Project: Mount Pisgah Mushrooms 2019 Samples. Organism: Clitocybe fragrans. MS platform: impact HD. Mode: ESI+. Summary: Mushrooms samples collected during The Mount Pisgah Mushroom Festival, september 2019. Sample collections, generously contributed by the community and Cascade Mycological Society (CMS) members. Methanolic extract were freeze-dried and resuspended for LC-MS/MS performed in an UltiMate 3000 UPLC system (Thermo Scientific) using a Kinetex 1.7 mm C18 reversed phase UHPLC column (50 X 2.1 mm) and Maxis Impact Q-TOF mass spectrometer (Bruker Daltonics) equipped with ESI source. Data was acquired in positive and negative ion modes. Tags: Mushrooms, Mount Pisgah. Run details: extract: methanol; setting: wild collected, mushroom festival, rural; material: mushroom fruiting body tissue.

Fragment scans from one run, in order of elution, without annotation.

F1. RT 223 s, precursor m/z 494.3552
productMz <- c(95.0316, 113.0440, 124.0610, 251.1252, 391.2881, 392.2906, 404.2466, 410.1628, 450.3632, 451.3672, 479.2760, 480.2793, 491.2579, 492.2731)
height <- c(22, 30, 9, 11, 100, 28, 11, 6, 66, 20, 29, 8, 9, 7)

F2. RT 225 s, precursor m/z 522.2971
productMz <- c(125.9989, 127.0069, 145.0190, 185.0782, 186.0820, 187.0753, 229.0716, 293.1985, 419.2286, 421.2463, 476.2899, 478.3056, 479.3094, 480.3203)
height <- c(6, 5, 4, 100, 12, 5, 2, 2, 7, 5, 3, 12, 4, 8)

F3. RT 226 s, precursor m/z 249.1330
productMz <- c(81.0390, 109.0374, 137.0353, 139.0256, 147.0571, 161.0742, 173.0744, 189.1076, 198.0851, 203.0877, 213.1097, 216.0967, 231.1215, 249.1328)
height <- c(21, 18, 100, 10, 14, 12, 12, 15, 21, 10, 19, 18, 54, 56)

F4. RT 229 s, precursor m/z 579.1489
productMz <- c(103.0265, 131.0241, 132.0274, 149.0368, 275.0775, 287.0423, 288.0459, 353.2208, 354.2255, 387.1987, 576.3211, 576.3660, 577.3356, 577.3896)
height <- c(7, 100, 10, 6, 10, 80, 17, 7, 2, 3, 3, 3, 10, 8)

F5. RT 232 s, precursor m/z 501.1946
productMz <- c(112.0850, 114.0759, 138.0668, 152.0841, 154.1109, 180.0932, 191.0602, 208.0883, 398.1623, 440.1747, 457.2061, 498.3368, 499.2972, 501.1946)
height <- c(34, 43, 33, 31, 63, 96, 53, 50, 41, 54, 100, 32, 54, 33)

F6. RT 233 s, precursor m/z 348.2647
productMz <- c(79.0228, 81.0390, 91.0249, 95.0569, 105.0423, 107.0579, 109.0739, 121.0750, 133.0773, 155.0833, 188.1239, 232.0960, 234.1346, 346.1700)
height <- c(39, 42, 47, 57, 43, 42, 69, 39, 35, 59, 39, 100, 45, 58)

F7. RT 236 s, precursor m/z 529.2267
productMz <- c(137.0352, 147.0208, 273.1453, 371.2248, 465.2455, 466.2487, 482.2717, 483.2679, 485.2359, 496.2884, 497.2744, 499.2981, 514.2995, 515.3025)
height <- c(19, 32, 8, 34, 46, 9, 54, 13, 13, 8, 11, 9, 100, 19)

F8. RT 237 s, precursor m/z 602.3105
productMz <- c(155.0668, 157.0625, 162.0007, 179.0275, 277.2027, 278.2042, 295.2114, 351.2027, 370.2323, 455.2506, 527.2736, 599.3561, 600.3644, 602.3138)
height <- c(41, 31, 60, 100, 90, 20, 20, 27, 31, 31, 22, 21, 34, 27)

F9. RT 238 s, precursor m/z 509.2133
productMz <- c(95.0313, 137.0353, 147.0206, 163.0533, 172.1134, 185.0769, 405.3040, 406.3085, 420.2774, 464.3803, 465.3846, 495.3026, 507.2912, 507.3359)
height <- c(41, 47, 53, 23, 15, 10, 100, 24, 11, 74, 20, 18, 18, 17)

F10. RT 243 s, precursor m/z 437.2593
productMz <- c(94.9950, 99.0519, 112.0233, 113.0074, 135.0922, 151.0889, 163.0895, 179.0137, 193.0301, 269.1605, 277.2025, 420.2807, 421.2637, 422.2671)
height <- c(44, 43, 36, 54, 16, 14, 13, 25, 58, 27, 18, 13, 100, 28)

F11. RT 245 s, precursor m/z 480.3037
productMz <- c(94.9952, 112.0237, 113.0079, 139.0510, 187.0524, 213.0949, 334.2278, 388.2509, 389.2412, 391.2522, 445.2641, 463.2784, 466.2761, 478.3127)
height <- c(86, 51, 81, 43, 42, 63, 35, 76, 38, 58, 37, 100, 88, 41)

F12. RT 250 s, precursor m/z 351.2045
productMz <- c(93.0398, 95.0565, 107.0582, 119.0588, 121.0748, 173.1115, 263.1490, 281.1627, 333.1659, 333.1909, 335.2100, 349.1897, 349.2757, 351.2042)
height <- c(5, 6, 5, 5, 5, 4, 5, 8, 7, 6, 8, 8, 6, 100)

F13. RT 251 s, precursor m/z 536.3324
productMz <- c(86.0660, 104.0790, 124.9738, 145.0049, 177.0338, 178.0380, 183.0452, 184.0532, 185.0565, 219.0845, 258.0943, 500.3079, 518.3206, 519.3248)
height <- c(5, 23, 4, 6, 20, 2, 7, 100, 7, 7, 3, 4, 21, 7)

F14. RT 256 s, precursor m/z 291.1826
productMz <- c(81.0030, 88.0454, 91.0250, 95.0198, 95.0570, 105.0416, 107.0208, 121.0751, 131.0607, 151.0891, 177.0700, 193.1026, 242.2316, 243.2358)
height <- c(7, 16, 8, 8, 9, 7, 8, 6, 8, 11, 8, 7, 100, 19)

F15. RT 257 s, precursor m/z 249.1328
productMz <- c(79.0236, 81.0392, 91.0245, 105.0419, 107.0584, 109.0374, 119.0593, 125.0336, 135.0557, 137.0353, 138.0394, 151.0521, 157.0792, 161.0737)
height <- c(6, 16, 4, 4, 6, 17, 3, 4, 4, 100, 7, 5, 3, 3)

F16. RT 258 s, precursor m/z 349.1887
productMz <- c(79.0231, 93.0402, 105.0418, 109.0714, 126.0012, 129.0460, 185.0781, 200.1470, 202.1389, 290.1970, 331.1787, 347.1729, 347.2204, 349.1885)
height <- c(34, 44, 45, 32, 34, 37, 52, 58, 42, 51, 40, 48, 32, 100)

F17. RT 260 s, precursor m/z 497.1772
productMz <- c(119.0229, 137.0354, 147.0212, 161.0379, 167.0122, 179.0135, 179.0499, 203.0521, 221.0264, 295.0476, 301.0952, 302.0992, 315.0753, 327.0757)
height <- c(15, 69, 50, 23, 76, 30, 22, 15, 18, 23, 100, 18, 32, 70)

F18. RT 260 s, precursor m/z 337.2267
productMz <- c(95.0561, 107.0586, 109.0367, 119.0588, 123.0543, 133.0777, 135.0557, 149.0714, 151.0520, 177.1065, 179.1224, 263.1481, 319.2116, 335.2079)
height <- c(17, 8, 13, 7, 55, 8, 19, 7, 8, 8, 40, 7, 17, 100)

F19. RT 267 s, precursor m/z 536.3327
productMz <- c(86.0664, 104.0790, 154.9870, 184.0533, 185.0576, 260.1333, 397.2293, 518.3188, 519.3155, 533.3093, 533.3491, 534.3105, 534.3554, 536.3333)
height <- c(6, 24, 4, 100, 7, 5, 9, 4, 5, 5, 5, 6, 7, 26)

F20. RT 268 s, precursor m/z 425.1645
productMz <- c(81.0386, 95.0568, 112.0123, 130.0251, 149.0002, 157.0426, 185.0396, 225.1116, 233.0803, 261.0775, 279.0886, 408.2687, 423.2704, 423.3510)
height <- c(21, 29, 100, 31, 19, 30, 45, 32, 23, 35, 19, 24, 19, 19)

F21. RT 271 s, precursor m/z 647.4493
productMz <- c(333.1926, 334.1968, 335.2086, 336.2121, 337.2238, 338.2277)
height <- c(10, 2, 100, 20, 28, 4)

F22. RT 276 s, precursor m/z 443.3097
productMz <- c(86.0664, 132.0772, 133.0782, 134.0566, 212.1102, 222.1675, 226.1259, 245.1746, 268.1766, 269.1788, 270.1566, 291.1830, 292.1853, 315.2198)
height <- c(77, 94, 16, 28, 29, 18, 25, 40, 100, 31, 27, 46, 20, 58)

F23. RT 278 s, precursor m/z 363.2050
productMz <- c(95.0563, 105.0414, 107.0589, 109.0735, 121.0750, 135.0920, 141.1043, 163.0883, 277.2003, 295.2136, 320.2147, 361.2337, 361.2762, 363.2054)
height <- c(11, 9, 8, 7, 7, 11, 22, 6, 15, 22, 8, 11, 9, 100)

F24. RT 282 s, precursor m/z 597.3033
productMz <- c(81.0387, 95.0567, 98.9556, 107.0576, 109.0734, 154.9876, 173.0001, 261.0224, 263.2230, 317.0514, 335.0638, 337.2635, 338.2676, 595.4107)
height <- c(3, 4, 5, 3, 4, 15, 4, 5, 8, 3, 4, 100, 24, 3)

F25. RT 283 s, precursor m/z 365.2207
productMz <- c(147.0918, 159.0941, 195.0793, 228.1405, 275.1871, 313.1654, 314.1690, 331.1770, 332.1831, 333.1921, 363.2051, 365.2206)
height <- c(1, 1, 3, 1, 2, 5, 1, 9, 2, 1, 46, 100)

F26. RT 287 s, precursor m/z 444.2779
productMz <- c(81.0390, 86.0664, 95.0565, 107.0579, 109.0747, 132.0770, 133.0781, 134.0574, 136.0388, 173.0748, 197.1101, 300.2510, 319.2158, 444.2779)
height <- c(7, 22, 8, 6, 6, 32, 6, 7, 7, 5, 5, 7, 7, 100)

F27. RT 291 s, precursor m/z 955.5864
productMz <- c(154.9877, 216.0455, 263.2229, 306.2678, 337.2638, 338.2673, 339.2708, 417.2343, 460.2772, 461.2796, 478.2881, 479.2922, 480.2937, 520.3370)
height <- c(2, 6, 5, 6, 90, 20, 3, 5, 25, 7, 100, 26, 4, 7)

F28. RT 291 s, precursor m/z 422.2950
productMz <- c(94.9947, 113.0078, 119.0226, 127.0245, 141.1032, 147.0206, 148.0236, 184.0536, 233.1114, 373.2400, 405.2688, 406.2690, 407.2850, 422.2937)
height <- c(21, 12, 10, 26, 8, 100, 11, 9, 16, 21, 62, 14, 9, 19)

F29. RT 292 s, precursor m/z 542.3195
productMz <- c(86.0664, 104.0791, 105.0827, 146.9581, 184.0534, 337.2634, 338.2675, 439.2170, 483.2440, 484.2473, 485.2501, 542.3188)
height <- c(5, 35, 2, 21, 2, 14, 3, 3, 100, 27, 5, 14)

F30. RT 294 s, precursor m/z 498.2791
productMz <- c(88.0096, 95.0568, 98.9559, 106.0222, 130.0242, 154.9879, 173.0000, 239.2211, 280.2505, 313.2620, 314.2660, 326.2581, 495.3045, 496.3082)
height <- c(6, 3, 7, 4, 3, 16, 9, 4, 3, 91, 20, 11, 100, 53)

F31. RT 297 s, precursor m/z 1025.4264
productMz <- c(221.1004, 248.0888, 249.0964, 469.2185, 470.2214, 495.1983, 496.2019, 497.2036, 513.2094, 514.2128, 515.2159, 535.1913)
height <- c(3, 3, 3, 18, 5, 100, 30, 6, 47, 13, 3, 3)

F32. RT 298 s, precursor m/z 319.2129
productMz <- c(91.0239, 95.0554, 109.0377, 119.0589, 121.0767, 123.0549, 131.0602, 133.0746, 135.0546, 179.1221, 193.1401, 265.1675, 317.1647, 319.2125)
height <- c(7, 13, 12, 9, 7, 50, 7, 8, 9, 100, 8, 26, 12, 57)

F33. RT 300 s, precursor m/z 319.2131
productMz <- c(93.0395, 95.0563, 107.0588, 109.0369, 123.0543, 124.0571, 135.0553, 136.0629, 177.1075, 179.1230, 180.1258, 205.1387, 265.1668, 319.2135)
height <- c(5, 6, 5, 11, 39, 3, 16, 3, 8, 100, 6, 4, 19, 10)

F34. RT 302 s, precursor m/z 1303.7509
productMz <- c(154.9878, 165.1425, 173.0001, 245.2108, 246.2145, 263.2229, 264.2264, 337.2639, 338.2673, 339.2696, 417.2334, 418.2368, 419.2392, 435.2446)
height <- c(40, 3, 13, 20, 4, 75, 15, 100, 23, 3, 72, 18, 3, 5)

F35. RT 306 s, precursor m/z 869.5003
productMz <- c(98.9554, 154.9877, 172.9999, 245.2111, 246.2150, 263.2225, 264.2264, 321.2300, 337.2635, 338.2669, 339.2701, 393.2537, 417.2342, 418.2381)
height <- c(5, 47, 13, 22, 4, 58, 12, 5, 100, 22, 4, 5, 14, 3)

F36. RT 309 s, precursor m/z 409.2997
productMz <- c(110.0685, 130.0248, 157.0785, 183.0955, 195.0979, 197.1127, 209.1136, 221.1154, 236.1403, 265.1456, 363.2950, 389.2760, 391.2918, 392.2950)
height <- c(23, 59, 29, 35, 35, 24, 29, 26, 34, 24, 25, 25, 100, 31)

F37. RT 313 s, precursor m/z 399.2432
productMz <- c(74.0273, 76.0440, 83.0555, 98.9554, 101.0678, 116.9676, 124.9739, 142.9866, 199.0539, 200.0571, 243.0822, 299.1497, 319.1845, 337.1970)
height <- c(5, 5, 8, 55, 31, 3, 23, 54, 100, 6, 4, 16, 3, 6)

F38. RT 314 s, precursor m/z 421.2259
productMz <- c(131.0256, 141.0650, 146.9583, 171.0961, 203.0253, 221.0377, 222.0403, 278.1980, 321.1326, 322.1349, 351.1773, 369.1853, 406.3028, 421.2253)
height <- c(4, 5, 60, 3, 12, 40, 3, 6, 75, 8, 6, 7, 12, 100)

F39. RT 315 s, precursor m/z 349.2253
productMz <- c(79.0240, 81.0387, 93.0436, 95.0559, 105.0396, 107.0588, 119.0600, 133.0779, 171.0982, 175.0928, 209.0952, 333.1606, 347.2412, 349.2245)
height <- c(1, 2, 2, 2, 1, 2, 1, 2, 1, 2, 2, 1, 1, 100)

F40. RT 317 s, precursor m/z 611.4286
productMz <- c(109.0737, 179.0135, 184.0523, 317.1981, 318.2007, 319.2137, 321.2277, 467.3650, 469.3448, 608.4136, 609.3719)
height <- c(2, 6, 2, 100, 22, 32, 2, 3, 2, 3, 8)

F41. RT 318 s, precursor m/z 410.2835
productMz <- c(81.0391, 84.0139, 93.0408, 95.0565, 102.0265, 109.0738, 130.0246, 148.0373, 154.9878, 157.0790, 313.2610, 389.2760, 390.2776, 391.2897)
height <- c(8, 48, 8, 14, 31, 8, 100, 79, 9, 5, 8, 5, 5, 8)

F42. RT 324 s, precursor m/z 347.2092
productMz <- c(76.9739, 93.0414, 135.0564, 150.0678, 177.1077, 233.0659, 261.0608, 285.0646, 302.2368, 303.0773, 303.2384, 327.0771, 330.0641, 347.2089)
height <- c(2, 2, 2, 3, 2, 4, 2, 2, 15, 2, 3, 2, 1, 100)

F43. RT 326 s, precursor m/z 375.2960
productMz <- c(157.0786, 195.0976, 197.1134, 208.1067, 209.1135, 211.1294, 223.1303, 234.1239, 235.1318, 236.1367, 249.1482, 250.1555, 251.1629, 375.2961)
height <- c(33, 23, 13, 13, 32, 15, 28, 13, 50, 16, 66, 68, 43, 100)

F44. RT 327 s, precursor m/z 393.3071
productMz <- c(157.0784, 195.0976, 207.0987, 208.1058, 209.1139, 221.1149, 223.1310, 234.1234, 235.1321, 249.1482, 250.1553, 251.1631, 375.2956, 376.2992)
height <- c(56, 37, 20, 18, 39, 19, 36, 22, 60, 100, 85, 60, 87, 27)

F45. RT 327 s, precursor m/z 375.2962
productMz <- c(157.0776, 195.0982, 208.1064, 209.1141, 211.1308, 221.1159, 223.1304, 234.1232, 235.1321, 236.1376, 249.1481, 250.1552, 251.1628, 375.2954)
height <- c(51, 40, 21, 45, 20, 24, 48, 24, 88, 38, 87, 86, 55, 100)

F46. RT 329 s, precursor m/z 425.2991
productMz <- c(69.0382, 105.0419, 145.0775, 157.0783, 159.0943, 173.0755, 183.0953, 195.0986, 235.1320, 265.1451, 283.1557, 379.2920, 407.2863, 425.2981)
height <- c(55, 60, 79, 62, 55, 58, 56, 60, 76, 58, 83, 56, 65, 100)

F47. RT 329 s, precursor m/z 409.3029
productMz <- c(131.0600, 145.0777, 157.0782, 183.0970, 185.1122, 195.0975, 197.1126, 209.1138, 223.1313, 237.1475, 267.1593, 363.2968, 391.2924, 409.3038)
height <- c(63, 67, 43, 68, 41, 56, 56, 45, 40, 59, 39, 67, 68, 100)

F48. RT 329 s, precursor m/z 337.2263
productMz <- c(81.0393, 95.0560, 107.0574, 125.0702, 135.0553, 153.0677, 179.1221, 193.1031, 194.1068, 205.1406, 221.1367, 291.2195, 319.2155, 320.2192)
height <- c(2, 3, 4, 3, 3, 2, 2, 100, 13, 3, 3, 7, 13, 3)

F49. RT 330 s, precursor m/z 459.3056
productMz <- c(133.0768, 145.0779, 161.0739, 173.1124, 179.0866, 215.1244, 271.1561, 317.1638, 327.2191, 344.2835, 381.3074, 409.3036, 425.2978, 459.3058)
height <- c(27, 35, 40, 27, 100, 28, 43, 93, 27, 61, 33, 36, 30, 44)

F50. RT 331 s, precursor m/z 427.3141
productMz <- c(119.0600, 133.0761, 145.0777, 147.0938, 157.0775, 159.0949, 173.0745, 183.0960, 185.1126, 197.1134, 267.1609, 285.1714, 391.2906, 409.3036)
height <- c(52, 71, 100, 84, 49, 63, 84, 61, 50, 61, 66, 56, 75, 77)

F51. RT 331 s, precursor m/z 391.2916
productMz <- c(157.0795, 183.0959, 209.1150, 221.1153, 227.1248, 233.1160, 239.1268, 247.1319, 248.1401, 249.1478, 265.1442, 329.2570, 373.2815, 391.2923)
height <- c(47, 52, 50, 45, 62, 44, 40, 76, 51, 68, 37, 56, 48, 100)

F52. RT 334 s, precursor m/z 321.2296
productMz <- c(107.0569, 109.0371, 121.0741, 123.0542, 131.0587, 133.0755, 135.0556, 173.0750, 179.1226, 243.1607, 244.1597, 265.1645, 319.2125, 321.2291)
height <- c(6, 9, 9, 57, 7, 6, 15, 9, 100, 24, 6, 33, 9, 59)

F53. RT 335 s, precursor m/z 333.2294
productMz <- c(79.0215, 93.0415, 95.0206, 95.0573, 109.0731, 119.0590, 121.0746, 131.0585, 149.1081, 159.0931, 164.1215, 179.1221, 331.0425, 333.2294)
height <- c(6, 13, 9, 9, 8, 8, 11, 7, 7, 7, 10, 9, 6, 100)

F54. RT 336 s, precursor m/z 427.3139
productMz <- c(133.0762, 145.0777, 147.0923, 157.0795, 159.0951, 173.0758, 191.0874, 215.1263, 243.1217, 261.1337, 381.3080, 399.3171, 409.3037, 427.3145)
height <- c(46, 89, 51, 49, 63, 75, 51, 64, 81, 61, 52, 51, 85, 100)

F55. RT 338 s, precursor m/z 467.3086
productMz <- c(95.0582, 105.0416, 107.0570, 109.0727, 133.0748, 159.0951, 249.0961, 422.2979, 449.3123, 450.3110, 451.3165, 464.2842, 465.2937, 467.3084)
height <- c(3, 3, 2, 3, 2, 2, 3, 3, 7, 4, 2, 4, 59, 100)

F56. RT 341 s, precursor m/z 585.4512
productMz <- c(81.0391, 95.0566, 109.0739, 119.0586, 159.0943, 161.1102, 175.1264, 187.1279, 229.1257, 293.1978, 293.2349, 333.2271, 582.4313, 583.3882)
height <- c(58, 100, 57, 79, 59, 50, 55, 46, 46, 50, 72, 46, 57, 74)

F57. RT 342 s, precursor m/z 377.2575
productMz <- c(157.0786, 159.0941, 183.0974, 209.1128, 223.1308, 235.1321, 236.1387, 249.1485, 250.1555, 251.1629, 252.1698, 348.2448, 357.2305, 375.2941)
height <- c(100, 38, 22, 30, 26, 29, 39, 38, 34, 28, 23, 23, 29, 67)

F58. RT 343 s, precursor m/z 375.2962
productMz <- c(157.0786, 195.0970, 197.1143, 208.1059, 209.1138, 211.1299, 223.1307, 235.1318, 236.1371, 249.1489, 250.1552, 251.1628, 357.2312, 375.2961)
height <- c(36, 23, 13, 11, 34, 15, 25, 43, 12, 61, 60, 42, 12, 100)

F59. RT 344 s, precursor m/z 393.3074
productMz <- c(157.0786, 195.0970, 207.0986, 209.1143, 211.1300, 223.1311, 234.1251, 235.1319, 249.1482, 250.1555, 251.1630, 290.1972, 375.2962, 376.2993)
height <- c(52, 33, 23, 48, 19, 38, 22, 64, 100, 79, 60, 19, 83, 21)

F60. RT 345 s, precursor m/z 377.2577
productMz <- c(130.9763, 157.0798, 195.0972, 209.1124, 221.1152, 223.1311, 235.1317, 236.1390, 249.1487, 250.1545, 251.1625, 337.1945, 375.2954, 377.2574)
height <- c(5, 7, 4, 6, 5, 6, 11, 7, 14, 13, 7, 7, 12, 100)
